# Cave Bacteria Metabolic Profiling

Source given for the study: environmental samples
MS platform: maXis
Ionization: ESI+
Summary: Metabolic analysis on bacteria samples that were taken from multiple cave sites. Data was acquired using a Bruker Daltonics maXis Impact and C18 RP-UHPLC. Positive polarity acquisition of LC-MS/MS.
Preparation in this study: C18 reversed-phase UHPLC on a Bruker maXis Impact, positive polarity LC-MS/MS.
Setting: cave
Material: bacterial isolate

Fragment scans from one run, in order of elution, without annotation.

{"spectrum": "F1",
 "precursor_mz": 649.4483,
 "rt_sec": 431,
 "mz": [649.448, 233.182, 440.239, 166.100, 277.213, 105.073, 144.082, 84.083, 134.089, 86.097, 270.984, 612.415, 303.261, 308.933, 365.824, 555.436, 158.100, 244.122],
 "intensity": [100, 3, 2, 2, 2, 2, 2, 2, 2, 2, 2, 2, 2, 2, 2, 2, 2, 2]}

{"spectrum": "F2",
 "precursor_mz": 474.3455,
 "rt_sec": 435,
 "mz": [474.345, 304.153, 115.076, 157.123, 130.065, 362.154, 236.166, 303.172, 99.082, 291.218, 90.906, 120.084, 133.085, 233.177, 416.272, 288.175, 335.273, 97.062],
 "intensity": [100, 20, 16, 14, 14, 14, 14, 12, 12, 11, 10, 10, 10, 10, 10, 9, 9, 9]}

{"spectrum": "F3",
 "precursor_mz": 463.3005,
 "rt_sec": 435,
 "mz": [463.300, 345.232, 188.105, 186.081, 269.148, 377.189, 378.188, 169.113, 296.176, 287.167, 95.071, 166.074, 78.057, 120.080, 137.033, 461.403, 148.118, 128.033],
 "intensity": [100, 14, 11, 9, 8, 7, 7, 6, 6, 6, 6, 6, 5, 5, 5, 5, 5, 5]}

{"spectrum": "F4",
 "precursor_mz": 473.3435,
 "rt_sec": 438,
 "mz": [473.343, 173.134, 105.035, 218.158, 169.084, 236.164, 107.084, 302.141, 313.034, 137.957, 362.933, 109.105, 156.066, 183.171, 181.135, 213.061, 214.124, 414.272],
 "intensity": [100, 7, 6, 6, 5, 4, 4, 4, 4, 4, 4, 4, 4, 4, 4, 4, 4, 4]}

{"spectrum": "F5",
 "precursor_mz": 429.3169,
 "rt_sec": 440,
 "mz": [429.316, 324.328, 113.121, 164.054, 244.183, 87.096, 175.029, 214.011, 333.169, 132.106, 192.136, 173.134, 226.254, 175.087, 287.214, 138.988, 133.065, 151.148],
 "intensity": [100, 17, 6, 6, 5, 5, 5, 5, 5, 5, 5, 5, 5, 5, 5, 5, 5, 5]}

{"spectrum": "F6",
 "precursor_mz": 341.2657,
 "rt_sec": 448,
 "mz": [341.267, 223.088, 152.141, 246.090, 225.090, 145.105, 155.110, 127.072, 91.057, 204.025, 249.162, 329.176, 155.076, 209.070, 240.226, 257.166, 311.222, 105.029],
 "intensity": [100, 10, 8, 8, 8, 7, 7, 7, 6, 6, 6, 6, 6, 6, 6, 6, 6, 6]}

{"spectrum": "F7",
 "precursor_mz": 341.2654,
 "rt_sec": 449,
 "mz": [341.264, 102.971, 143.008, 83.091, 122.102, 190.054, 179.078, 293.160, 174.952, 248.215, 81.042, 222.103, 163.070, 170.094, 207.120, 204.997, 205.199, 209.087],
 "intensity": [100, 15, 12, 11, 11, 11, 11, 11, 11, 11, 10, 10, 10, 10, 10, 10, 10, 10]}

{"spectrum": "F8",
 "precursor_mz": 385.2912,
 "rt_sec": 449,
 "mz": [385.293, 327.227, 105.067, 324.319, 144.087, 90.059, 383.217, 156.067, 107.049, 137.059, 204.107, 162.051, 143.074, 181.009, 181.046, 194.131, 171.117, 192.145],
 "intensity": [100, 24, 12, 10, 9, 9, 7, 7, 7, 6, 6, 6, 6, 6, 6, 6, 6, 6]}

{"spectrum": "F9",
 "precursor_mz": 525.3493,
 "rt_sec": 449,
 "mz": [525.347, 389.253, 327.226, 89.056, 123.077, 95.089, 523.473, 90.068, 140.086, 383.237, 294.127, 447.302, 179.035, 293.217, 137.141, 387.237, 297.248, 239.121],
 "intensity": [100, 5, 4, 4, 4, 4, 4, 4, 4, 4, 4, 4, 4, 4, 4, 4, 3, 3]}

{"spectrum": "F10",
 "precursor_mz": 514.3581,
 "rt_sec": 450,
 "mz": [389.249, 447.290, 313.196, 505.326, 390.256, 117.093, 387.236, 99.079, 327.224, 331.211, 487.320, 329.190, 448.303, 255.152, 373.238, 159.145, 512.492, 396.364],
 "intensity": [100, 74, 47, 42, 40, 32, 26, 26, 26, 24, 22, 21, 19, 18, 16, 16, 16, 16]}

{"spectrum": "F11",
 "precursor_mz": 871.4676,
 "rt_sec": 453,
 "mz": [573.217, 299.257, 274.969, 871.467, 300.259, 574.222, 555.221, 349.005, 301.256, 256.957, 243.238, 195.001, 330.990, 401.210, 575.224, 176.993, 275.971, 573.351],
 "intensity": [100, 69, 50, 30, 17, 16, 7, 6, 5, 5, 5, 4, 4, 4, 4, 3, 3, 3]}

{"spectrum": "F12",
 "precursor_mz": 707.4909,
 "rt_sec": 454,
 "mz": [707.492, 327.233, 288.245, 313.207, 338.152, 348.293, 123.088, 413.943, 111.116, 381.286, 229.158, 343.212, 607.211, 121.109, 155.082, 313.281, 254.166, 204.087],
 "intensity": [100, 9, 8, 8, 7, 7, 7, 7, 7, 7, 7, 7, 7, 7, 7, 7, 6, 6]}

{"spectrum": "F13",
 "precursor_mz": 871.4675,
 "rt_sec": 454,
 "mz": [573.218, 299.257, 274.969, 871.466, 574.218, 300.260, 256.959, 349.006, 195.001, 493.249, 575.223, 275.973, 475.230, 276.971, 556.206, 176.992, 85.102, 647.226],
 "intensity": [100, 81, 51, 29, 28, 12, 8, 6, 5, 5, 5, 5, 4, 4, 3, 3, 3, 3]}

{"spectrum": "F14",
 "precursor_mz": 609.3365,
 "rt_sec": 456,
 "mz": [609.337, 327.229, 328.231, 321.242, 467.371, 463.711, 279.144, 362.656, 296.193, 305.251, 343.192, 151.042, 210.109, 229.146, 300.119, 83.091, 293.207, 337.355],
 "intensity": [100, 23, 10, 7, 7, 6, 6, 5, 5, 5, 5, 5, 5, 5, 5, 5, 5, 5]}

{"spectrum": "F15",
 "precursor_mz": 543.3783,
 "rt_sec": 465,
 "mz": [505.329, 447.292, 389.249, 313.195, 331.207, 117.091, 372.237, 506.348, 371.243, 157.121, 266.138, 374.156, 429.285, 204.134, 314.202, 445.278, 233.172, 255.157],
 "intensity": [100, 98, 72, 47, 33, 31, 24, 24, 24, 20, 20, 19, 19, 17, 17, 16, 16, 16]}

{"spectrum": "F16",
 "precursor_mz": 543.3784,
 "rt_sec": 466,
 "mz": [447.290, 389.251, 506.336, 331.204, 505.338, 448.291, 175.131, 255.158, 117.090, 541.320, 313.198, 157.119, 233.177, 312.190, 301.133, 445.275, 371.240, 79.068],
 "intensity": [100, 98, 68, 67, 60, 57, 47, 47, 37, 35, 33, 33, 32, 30, 25, 24, 22, 22]}

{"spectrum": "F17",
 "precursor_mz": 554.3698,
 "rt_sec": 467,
 "mz": [554.369, 447.292, 117.090, 273.174, 505.328, 255.162, 271.154, 389.248, 175.135, 308.144, 390.247, 244.130, 248.127, 326.208, 233.176, 292.143, 154.097, 331.208],
 "intensity": [100, 10, 6, 5, 5, 5, 4, 4, 4, 4, 4, 4, 4, 3, 3, 3, 3, 3]}

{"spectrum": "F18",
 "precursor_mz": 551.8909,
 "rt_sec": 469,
 "mz": [549.325, 505.332, 447.290, 489.298, 223.096, 313.198, 491.284, 244.130, 262.145, 326.207, 440.224, 308.147, 448.295, 195.102, 437.286, 217.139, 331.210, 251.164],
 "intensity": [100, 89, 84, 76, 72, 67, 62, 62, 62, 59, 59, 55, 55, 54, 53, 53, 53, 52]}

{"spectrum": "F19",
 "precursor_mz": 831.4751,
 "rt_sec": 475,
 "mz": [299.256, 300.260, 301.257, 435.250, 601.323, 123.117, 125.132, 211.034, 234.983, 290.995, 300.302, 379.228, 523.465, 162.081, 243.228, 507.287, 503.333, 775.437],
 "intensity": [100, 27, 8, 7, 6, 6, 6, 5, 5, 5, 4, 4, 4, 4, 4, 4, 4, 4]}

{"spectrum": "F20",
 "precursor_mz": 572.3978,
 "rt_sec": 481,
 "mz": [389.249, 505.337, 447.290, 371.237, 117.092, 313.196, 563.379, 390.253, 175.134, 331.210, 429.279, 340.210, 506.345, 255.162, 108.088, 400.226, 503.323, 233.173],
 "intensity": [100, 93, 79, 65, 61, 45, 44, 41, 38, 38, 32, 32, 28, 28, 27, 27, 27, 24]}

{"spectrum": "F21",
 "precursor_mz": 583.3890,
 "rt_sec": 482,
 "mz": [583.390, 133.086, 211.097, 371.228, 331.207, 558.012, 177.111, 581.321, 89.060, 563.372, 447.295, 389.252, 117.093, 90.064, 283.168, 293.174, 165.092, 487.327],
 "intensity": [100, 18, 16, 14, 11, 8, 7, 6, 6, 5, 5, 5, 5, 5, 4, 4, 4, 3]}

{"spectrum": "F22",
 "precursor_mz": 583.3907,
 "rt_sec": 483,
 "mz": [583.389, 211.096, 581.328, 558.015, 448.297, 371.228, 447.287, 153.091, 389.255, 133.088, 175.132, 177.114, 379.207, 193.087, 262.188, 91.004, 331.209, 563.368],
 "intensity": [100, 66, 20, 13, 9, 8, 7, 7, 6, 6, 6, 6, 6, 5, 5, 5, 5, 5]}

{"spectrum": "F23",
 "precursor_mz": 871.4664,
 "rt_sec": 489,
 "mz": [573.218, 299.257, 871.465, 274.967, 574.224, 555.211, 300.259, 256.959, 195.004, 493.249, 243.230, 401.205, 575.222, 475.240, 349.002, 556.210, 647.254, 419.202],
 "intensity": [100, 74, 54, 34, 26, 17, 16, 14, 8, 8, 8, 8, 6, 6, 6, 5, 5, 4]}

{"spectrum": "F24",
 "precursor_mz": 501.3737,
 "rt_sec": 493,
 "mz": [501.372, 195.063, 211.095, 223.067, 118.085, 221.045, 169.048, 197.080, 167.068, 141.053, 237.121, 93.073, 222.052, 147.115, 363.186, 374.209, 266.136, 335.262],
 "intensity": [100, 13, 13, 11, 9, 9, 9, 8, 8, 7, 7, 6, 5, 5, 5, 5, 5, 5]}

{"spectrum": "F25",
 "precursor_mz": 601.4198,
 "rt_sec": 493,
 "mz": [505.331, 447.293, 389.246, 175.133, 331.208, 117.091, 563.374, 313.197, 448.297, 371.234, 233.177, 445.265, 157.126, 561.352, 301.140, 503.315, 164.070, 390.253],
 "intensity": [100, 84, 56, 54, 50, 49, 48, 47, 39, 38, 36, 28, 27, 24, 22, 22, 21, 21]}

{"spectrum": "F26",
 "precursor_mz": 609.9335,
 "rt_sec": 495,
 "mz": [389.248, 447.291, 390.257, 117.092, 505.333, 563.373, 186.126, 313.199, 84.082, 255.151, 234.189, 445.270, 215.165, 143.084, 430.315, 429.283, 361.132, 273.209],
 "intensity": [100, 98, 56, 53, 40, 40, 32, 31, 26, 26, 25, 25, 23, 22, 22, 21, 20, 20]}

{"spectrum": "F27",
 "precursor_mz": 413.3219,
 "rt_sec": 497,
 "mz": [413.322, 172.060, 155.037, 214.182, 120.081, 284.182, 125.072, 119.084, 281.179, 105.073, 157.112, 172.086, 299.180, 173.067, 367.297, 411.294, 398.198, 125.094],
 "intensity": [100, 33, 13, 12, 11, 8, 6, 5, 5, 5, 5, 5, 5, 5, 5, 5, 5, 4]}

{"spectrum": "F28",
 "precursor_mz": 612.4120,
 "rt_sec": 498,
 "mz": [612.412, 331.210, 563.376, 389.248, 447.291, 313.204, 390.256, 339.256, 117.088, 505.331, 448.296, 301.142, 371.244, 419.209, 506.335, 185.817, 505.377, 118.088],
 "intensity": [100, 7, 6, 5, 5, 5, 5, 5, 5, 4, 4, 3, 3, 3, 3, 3, 3, 3]}

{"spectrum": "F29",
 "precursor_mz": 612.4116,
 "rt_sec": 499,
 "mz": [612.409, 447.287, 327.228, 323.216, 505.332, 117.094, 213.156, 331.208, 563.370, 609.360, 313.196, 449.285, 503.351, 265.236, 603.436, 503.310, 255.158, 175.136],
 "intensity": [100, 12, 10, 7, 6, 6, 6, 5, 5, 5, 5, 4, 4, 4, 4, 4, 4, 4]}

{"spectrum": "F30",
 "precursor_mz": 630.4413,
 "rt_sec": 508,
 "mz": [447.293, 505.331, 563.371, 157.120, 117.091, 389.251, 621.419, 175.134, 313.195, 233.177, 327.227, 99.081, 186.122, 115.076, 506.335, 622.434, 390.257, 504.328],
 "intensity": [100, 76, 59, 53, 50, 45, 44, 43, 38, 36, 35, 34, 29, 28, 23, 20, 19, 18]}

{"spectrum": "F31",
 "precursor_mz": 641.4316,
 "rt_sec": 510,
 "mz": [641.433, 447.292, 117.090, 563.364, 505.341, 389.249, 331.209, 621.418, 313.204, 175.133, 445.284, 564.373, 506.332, 391.249, 371.241, 279.871, 99.082, 633.474],
 "intensity": [100, 15, 7, 6, 6, 5, 4, 4, 4, 3, 3, 3, 3, 3, 3, 3, 3, 3]}

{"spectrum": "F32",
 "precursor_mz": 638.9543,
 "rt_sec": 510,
 "mz": [389.246, 117.092, 447.290, 505.336, 331.214, 506.329, 115.075, 563.378, 313.207, 233.172, 636.401, 327.229, 429.281, 186.128, 215.145, 405.229, 319.280, 157.108],
 "intensity": [100, 73, 66, 52, 46, 44, 42, 41, 41, 38, 37, 36, 29, 28, 28, 28, 27, 25]}

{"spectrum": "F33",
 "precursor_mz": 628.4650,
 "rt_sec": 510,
 "mz": [331.207, 117.091, 447.292, 505.334, 389.251, 621.420, 563.374, 108.085, 157.122, 371.242, 448.296, 283.262, 175.132, 381.271, 280.153, 564.381, 197.117, 314.200],
 "intensity": [100, 97, 84, 78, 70, 69, 57, 56, 56, 45, 45, 44, 43, 43, 37, 35, 35, 33]}

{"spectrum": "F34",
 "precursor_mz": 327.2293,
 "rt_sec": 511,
 "mz": [327.229, 325.220, 107.086, 151.148, 238.918, 135.116, 264.268, 91.059, 149.134, 95.086, 121.105, 194.079, 213.883, 139.113, 284.297, 191.099, 285.278, 314.178],
 "intensity": [100, 28, 17, 13, 13, 13, 12, 12, 11, 11, 11, 11, 11, 11, 10, 10, 10, 10]}

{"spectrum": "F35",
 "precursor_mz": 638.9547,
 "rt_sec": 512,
 "mz": [117.092, 175.133, 389.245, 332.253, 447.293, 327.229, 505.332, 621.409, 636.402, 331.207, 371.235, 563.379, 637.393, 186.117, 448.293, 524.296, 313.193, 503.315],
 "intensity": [100, 97, 94, 66, 63, 62, 48, 46, 46, 40, 40, 37, 36, 35, 34, 32, 30, 28]}

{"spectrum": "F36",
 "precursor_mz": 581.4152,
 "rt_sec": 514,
 "mz": [307.198, 521.392, 325.213, 367.223, 335.198, 421.255, 269.147, 223.144, 522.394, 317.185, 437.344, 308.205, 581.407, 409.262, 234.116, 497.355, 579.353, 558.020],
 "intensity": [100, 84, 75, 72, 61, 61, 60, 53, 43, 42, 39, 38, 37, 35, 34, 29, 26, 26]}

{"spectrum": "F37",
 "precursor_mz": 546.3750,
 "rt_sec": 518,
 "mz": [546.373, 434.248, 322.124, 544.362, 276.157, 225.073, 435.255, 377.195, 130.083, 249.152, 179.071, 151.074, 188.147, 216.134, 378.219, 543.381, 336.172, 489.316],
 "intensity": [100, 29, 18, 13, 10, 9, 7, 7, 6, 6, 6, 6, 5, 5, 5, 5, 4, 4]}

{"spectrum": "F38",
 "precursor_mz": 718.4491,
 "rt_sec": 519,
 "mz": [718.448, 658.425, 486.280, 549.482, 716.443, 546.301, 577.516, 659.430, 195.003, 288.159, 606.317, 316.155, 715.439, 334.168, 598.407, 487.283, 547.305, 374.155],
 "intensity": [100, 24, 12, 11, 11, 9, 9, 8, 8, 7, 6, 6, 5, 5, 5, 4, 4, 4]}

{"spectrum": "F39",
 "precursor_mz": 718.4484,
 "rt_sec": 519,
 "mz": [718.447, 658.429, 546.302, 549.486, 195.003, 659.433, 486.282, 334.164, 374.157, 716.437, 547.305, 578.514, 577.510, 715.437, 270.145, 548.317, 661.390, 352.177],
 "intensity": [100, 23, 20, 14, 13, 12, 10, 7, 7, 6, 6, 6, 5, 4, 4, 4, 4, 3]}

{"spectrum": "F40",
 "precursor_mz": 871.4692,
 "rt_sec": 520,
 "mz": [573.220, 871.469, 299.257, 256.957, 574.222, 274.968, 493.253, 555.206, 300.262, 176.991, 195.002, 349.005, 475.236, 401.205, 575.221, 350.013, 419.211, 853.459],
 "intensity": [100, 72, 59, 26, 24, 18, 16, 12, 12, 6, 6, 6, 5, 5, 5, 4, 4, 4]}

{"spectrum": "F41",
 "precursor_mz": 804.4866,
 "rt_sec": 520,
 "mz": [804.486, 744.462, 746.462, 802.466, 382.195, 745.468, 633.346, 379.194, 632.331, 237.106, 742.468, 443.226, 268.162, 743.488, 801.504, 572.318, 636.119, 505.311],
 "intensity": [100, 27, 13, 12, 10, 10, 9, 7, 7, 7, 7, 6, 6, 6, 5, 5, 5, 5]}

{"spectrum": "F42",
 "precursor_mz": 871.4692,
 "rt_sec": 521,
 "mz": [573.218, 871.469, 299.258, 274.968, 493.251, 300.262, 574.224, 256.956, 555.205, 401.205, 194.998, 176.993, 349.008, 475.240, 419.214, 575.228, 243.234, 853.458],
 "intensity": [100, 88, 71, 35, 24, 22, 21, 20, 15, 14, 12, 10, 7, 7, 7, 6, 6, 6]}

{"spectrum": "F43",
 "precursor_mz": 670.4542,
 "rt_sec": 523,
 "mz": [670.454, 421.252, 447.290, 622.030, 332.185, 607.428, 505.335, 333.192, 389.243, 117.090, 186.125, 563.381, 315.207, 668.622, 288.192, 390.248, 362.222, 506.333],
 "intensity": [100, 11, 9, 9, 8, 8, 7, 6, 6, 6, 5, 5, 5, 4, 4, 4, 4, 4]}

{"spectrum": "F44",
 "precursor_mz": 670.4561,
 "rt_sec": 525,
 "mz": [670.454, 622.032, 389.256, 117.090, 447.293, 505.337, 343.206, 622.427, 331.207, 563.369, 313.195, 361.213, 344.206, 175.135, 421.255, 115.075, 255.156, 288.197],
 "intensity": [100, 11, 8, 7, 7, 6, 6, 6, 6, 6, 5, 5, 4, 4, 3, 3, 3, 3]}

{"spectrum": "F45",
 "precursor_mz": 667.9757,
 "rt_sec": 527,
 "mz": [622.030, 623.024, 435.281, 447.289, 117.092, 607.429, 608.439, 343.195, 621.421, 436.286, 563.377, 313.195, 175.134, 666.455, 389.243, 305.217, 277.152, 559.015],
 "intensity": [100, 45, 43, 40, 40, 39, 37, 32, 31, 28, 28, 26, 26, 25, 24, 23, 23, 22]}

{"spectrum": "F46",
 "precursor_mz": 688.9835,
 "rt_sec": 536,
 "mz": [389.247, 175.132, 505.336, 563.377, 621.416, 117.091, 679.461, 551.505, 447.290, 157.121, 387.234, 313.199, 506.332, 351.255, 448.296, 622.426, 619.399, 343.202],
 "intensity": [100, 72, 69, 66, 66, 51, 48, 48, 44, 35, 34, 33, 33, 32, 28, 26, 25, 24]}

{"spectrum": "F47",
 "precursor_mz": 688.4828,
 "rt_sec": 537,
 "mz": [389.249, 117.091, 621.417, 505.334, 175.132, 447.291, 563.376, 448.297, 679.456, 233.174, 331.207, 157.120, 108.085, 115.073, 506.332, 564.375, 680.461, 545.361],
 "intensity": [100, 79, 77, 75, 73, 72, 48, 46, 43, 39, 38, 38, 38, 35, 35, 31, 30, 29]}

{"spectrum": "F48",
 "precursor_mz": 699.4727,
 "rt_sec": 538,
 "mz": [699.472, 447.291, 643.423, 563.376, 157.110, 337.172, 505.332, 117.090, 524.474, 389.251, 506.340, 679.450, 175.135, 424.275, 197.111, 313.191, 390.255, 523.477],
 "intensity": [100, 11, 7, 5, 5, 5, 5, 5, 5, 4, 4, 4, 4, 4, 4, 4, 4, 3]}

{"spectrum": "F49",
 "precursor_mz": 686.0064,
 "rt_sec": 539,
 "mz": [117.090, 621.419, 447.289, 389.249, 679.451, 175.133, 505.335, 563.376, 331.207, 332.211, 115.074, 108.084, 233.176, 99.082, 448.296, 371.238, 255.151, 561.369],
 "intensity": [100, 87, 73, 58, 50, 49, 44, 34, 33, 30, 29, 26, 26, 26, 21, 21, 20, 19]}

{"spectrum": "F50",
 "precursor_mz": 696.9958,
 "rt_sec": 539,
 "mz": [505.331, 447.294, 117.088, 523.469, 621.413, 563.373, 371.236, 389.246, 175.129, 390.251, 270.155, 679.468, 310.159, 337.164, 334.166, 176.135, 332.210, 255.152],
 "intensity": [100, 73, 67, 62, 54, 51, 50, 41, 37, 32, 32, 30, 27, 25, 24, 24, 24, 23]}

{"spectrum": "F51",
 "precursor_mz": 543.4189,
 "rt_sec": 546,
 "mz": [543.418, 370.256, 482.377, 258.135, 156.066, 256.260, 183.066, 139.080, 185.080, 240.122, 212.127, 371.258, 311.292, 157.065, 483.386, 499.314, 352.252, 312.307],
 "intensity": [100, 43, 41, 41, 32, 19, 19, 18, 16, 15, 13, 13, 11, 10, 10, 8, 8, 8]}

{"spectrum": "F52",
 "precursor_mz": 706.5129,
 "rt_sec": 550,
 "mz": [117.091, 175.130, 563.499, 108.084, 87.044, 115.077, 703.506, 537.485, 157.122, 99.079, 184.071, 367.267, 137.136, 407.289, 704.488, 137.111, 116.079, 95.092],
 "intensity": [100, 53, 50, 43, 40, 37, 29, 26, 24, 23, 22, 20, 20, 20, 19, 18, 18, 17]}

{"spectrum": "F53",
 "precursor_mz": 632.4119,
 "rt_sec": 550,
 "mz": [632.408, 630.388, 327.228, 308.148, 572.386, 280.144, 389.178, 266.140, 570.368, 356.073, 290.128, 352.261, 262.145, 287.011, 293.173, 91.057, 380.367, 630.485],
 "intensity": [100, 41, 35, 33, 25, 24, 24, 22, 20, 19, 18, 17, 16, 16, 16, 16, 16, 15]}

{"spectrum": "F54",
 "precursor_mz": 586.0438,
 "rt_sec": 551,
 "mz": [558.014, 586.046, 393.967, 538.012, 455.973, 331.951, 264.121, 263.161, 442.268, 125.992, 212.939, 107.090, 177.139, 187.138, 226.989, 174.044, 183.063, 559.012],
 "intensity": [100, 44, 40, 18, 17, 16, 14, 12, 12, 12, 12, 11, 11, 11, 11, 11, 11, 11]}

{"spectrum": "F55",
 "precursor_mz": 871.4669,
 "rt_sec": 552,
 "mz": [871.464, 573.216, 299.257, 256.960, 574.220, 493.249, 300.258, 176.990, 573.283, 274.967, 556.204, 555.208, 349.001, 401.207, 406.183, 195.001, 575.228, 649.619],
 "intensity": [100, 73, 61, 25, 22, 21, 20, 16, 15, 13, 12, 12, 11, 11, 8, 6, 6, 6]}

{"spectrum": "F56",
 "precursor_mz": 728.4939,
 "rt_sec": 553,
 "mz": [728.494, 195.002, 537.482, 505.329, 621.425, 117.089, 175.133, 447.287, 448.297, 389.248, 233.173, 563.361, 429.283, 539.488, 186.124, 538.492, 671.453, 99.081],
 "intensity": [100, 28, 12, 10, 10, 10, 8, 8, 6, 6, 5, 5, 5, 5, 5, 5, 5, 5]}

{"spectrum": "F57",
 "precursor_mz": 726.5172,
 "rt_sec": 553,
 "mz": [117.090, 505.336, 115.073, 447.296, 537.487, 233.175, 621.421, 551.496, 552.504, 331.206, 337.173, 389.250, 313.276, 157.108, 186.122, 563.370, 175.131, 293.103],
 "intensity": [100, 82, 67, 62, 55, 53, 52, 52, 52, 47, 44, 42, 39, 38, 37, 37, 37, 36]}

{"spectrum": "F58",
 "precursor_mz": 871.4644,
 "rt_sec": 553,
 "mz": [573.220, 871.468, 299.257, 406.186, 574.219, 869.602, 274.966, 462.240, 176.991, 407.187, 388.166, 493.252, 555.211, 401.210, 494.252, 575.247, 300.260, 256.958],
 "intensity": [100, 75, 56, 33, 27, 22, 21, 21, 19, 19, 19, 17, 14, 13, 13, 12, 10, 9]}

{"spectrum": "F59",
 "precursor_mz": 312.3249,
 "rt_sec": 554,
 "mz": [312.324, 310.307, 186.215, 93.069, 148.118, 191.968, 116.105, 142.120, 96.089, 285.918, 151.147, 202.014, 158.107, 170.156, 197.100, 267.740, 98.988, 185.094],
 "intensity": [100, 20, 11, 9, 9, 9, 8, 8, 8, 8, 8, 8, 8, 8, 8, 7, 7, 7]}

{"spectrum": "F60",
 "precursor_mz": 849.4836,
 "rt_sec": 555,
 "mz": [299.256, 300.259, 846.528, 847.531, 577.514, 786.507, 243.231, 301.261, 787.509, 578.516, 435.248, 849.496, 362.190, 155.013, 95.088],
 "intensity": [100, 24, 18, 12, 6, 4, 3, 3, 3, 3, 3, 3, 2, 2, 2]}
